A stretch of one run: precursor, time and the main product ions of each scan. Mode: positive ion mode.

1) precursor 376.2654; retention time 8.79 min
strong (>30%): 376.2653
medium (5-30%): 57.0717 302.1910 209.1317 293.1904
weak (<5%): 275.1796 292.2063 126.0571 218.1325 125.0730

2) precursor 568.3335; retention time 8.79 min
strong (>30%): 184.0763 568.3342 104.1091 86.0984
medium (5-30%): 125.0020 455.2348 423.2443 60.0826 59.0748 58.0669

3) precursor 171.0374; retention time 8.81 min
strong (>30%): 148.0208 97.0097 89.0729 72.0463 120.0258 130.0101
medium (5-30%): 148.9795 83.0874 78.9990 55.0560

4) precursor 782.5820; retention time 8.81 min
strong (>30%): 184.0764 782.5809 86.0984
medium (5-30%): 125.0020 60.0826
weak (<5%): 71.0748 98.9863 104.1091

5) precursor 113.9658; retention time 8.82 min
strong (>30%): 72.9390 90.9497 86.0733 68.0513
medium (5-30%): 91.0028 113.9660 104.0839 86.0620 108.9603 100.0084

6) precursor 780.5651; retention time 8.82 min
strong (>30%): 780.5641 184.0764 86.0984
medium (5-30%): 146.9842 125.0021 60.0826 81.0718 67.0561
weak (<5%): 71.0748 57.0716

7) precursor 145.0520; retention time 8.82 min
strong (>30%): 121.9684
medium (5-30%): 62.9309 99.0462 103.9576 71.0510 127.0413
weak (<5%): 145.0519

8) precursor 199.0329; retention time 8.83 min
strong (>30%): 125.0047 158.0054 106.9940 176.0163
medium (5-30%): 97.0097 74.0983 148.0209 78.9990 128.9532 146.9639

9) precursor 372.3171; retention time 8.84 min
strong (>30%): 85.0304 372.3161
medium (5-30%): 269.2711 60.0826 268.2671
weak (<5%): 57.0717 144.1043 71.0875 85.1031

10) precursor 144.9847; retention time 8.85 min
strong (>30%): 121.9684
medium (5-30%): 62.9309 99.0462 144.9844 71.0510 127.0411 103.9576

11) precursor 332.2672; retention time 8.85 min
strong (>30%): 315.2402
medium (5-30%): 332.2669 61.0131 83.0875 57.0723 69.0725 97.1033 55.0566 71.0882 81.0718

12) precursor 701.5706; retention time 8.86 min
strong (>30%): 184.0764 701.5699 86.0984
medium (5-30%): 125.0020 60.0826
weak (<5%): 71.0748 104.1091 98.9864

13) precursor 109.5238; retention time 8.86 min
strong (>30%): 87.0060
medium (5-30%): 96.0114 78.0006 86.0084

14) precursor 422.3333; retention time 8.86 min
strong (>30%): 422.3330 85.0304
medium (5-30%): 67.0561 60.0826 95.0876 81.0718 109.1033
weak (<5%): 144.1044 57.0353 123.1187

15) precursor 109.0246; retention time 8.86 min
strong (>30%): 86.0084 87.0061
medium (5-30%): 95.0138 98.0155 77.0030 96.0114
weak (<5%): 109.0247 74.9996 78.0007 70.9437

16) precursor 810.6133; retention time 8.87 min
strong (>30%): 184.0764 810.6127 86.0984
medium (5-30%): 125.0021 60.0826
weak (<5%): 71.0749 98.9862 104.1092

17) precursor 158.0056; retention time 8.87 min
strong (>30%): 125.0048 97.0097
medium (5-30%): 106.9941 148.0209 78.9990 130.0102
weak (<5%): 120.0258 112.1142 55.9361

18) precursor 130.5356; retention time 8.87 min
strong (>30%): 97.0097 84.0828 120.0257 84.0464
medium (5-30%): 85.0088 108.0251 78.9990 67.9368 125.9634
weak (<5%): 94.0142

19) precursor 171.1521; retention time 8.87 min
strong (>30%): 148.0209 171.1520 97.0097 89.0730 72.0463 148.9794 120.0258 130.0102
medium (5-30%): 130.9687 83.0875

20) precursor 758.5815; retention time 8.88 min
strong (>30%): 184.0764 758.5809 86.0984
medium (5-30%): 125.0021 60.0826
weak (<5%): 71.0748 98.9862 104.1091

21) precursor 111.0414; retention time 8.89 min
strong (>30%): 88.0062 97.0116 87.0060
medium (5-30%): 99.0155 96.0115 106.0169
weak (<5%): 100.0135 78.0007 72.9390 79.0008

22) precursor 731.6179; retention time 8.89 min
strong (>30%): 184.0764 731.6192 86.0984
medium (5-30%): 125.0020 60.0826
weak (<5%): 71.0749 98.9863 104.1092 185.0797

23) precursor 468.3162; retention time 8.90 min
strong (>30%): 184.0764 468.3158 86.0984
medium (5-30%): 125.0020 60.0826
weak (<5%): 104.1090 71.0748 98.9861

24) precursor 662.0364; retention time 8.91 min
strong (>30%): 86.0984 662.0357
medium (5-30%): 74.0619 89.0855 58.0669
weak (<5%): 201.0941 56.0512 276.0824 100.1143 184.0760

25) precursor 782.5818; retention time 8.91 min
strong (>30%): 184.0763 782.5806 86.0984
medium (5-30%): 125.0020 60.0825
weak (<5%): 71.0748 98.9862 104.1090

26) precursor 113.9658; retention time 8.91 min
strong (>30%): 72.9390 90.9497 68.0513 86.0732
medium (5-30%): 91.0031 113.9657 100.0079 104.0838 108.9600 72.0461

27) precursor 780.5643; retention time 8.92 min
strong (>30%): 780.5643 184.0763 86.0984
medium (5-30%): 146.9840 125.0020 60.0825 67.0561 71.0749 95.0876
weak (<5%): 81.0718

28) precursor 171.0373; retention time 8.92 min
strong (>30%): 148.0208 97.0097 89.0729 72.0463 120.0257 130.0101
medium (5-30%): 148.9795 83.0875 78.9989 171.0371

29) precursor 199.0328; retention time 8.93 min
strong (>30%): 125.0047 158.0054 106.9940 176.0162
medium (5-30%): 97.0097 74.0983 128.9530 148.0209 78.9990 146.9637

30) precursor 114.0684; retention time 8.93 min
strong (>30%): 114.0683 72.9390
medium (5-30%): 86.0733 90.9497 68.0513 91.0030
weak (<5%): 108.9603 100.0078 72.0461 55.0560

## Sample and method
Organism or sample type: Homo sapiens
Study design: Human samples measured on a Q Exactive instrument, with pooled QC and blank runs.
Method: Q Exactive
Study: data grenoble-08-06-2020-blabla
Keywords: chu
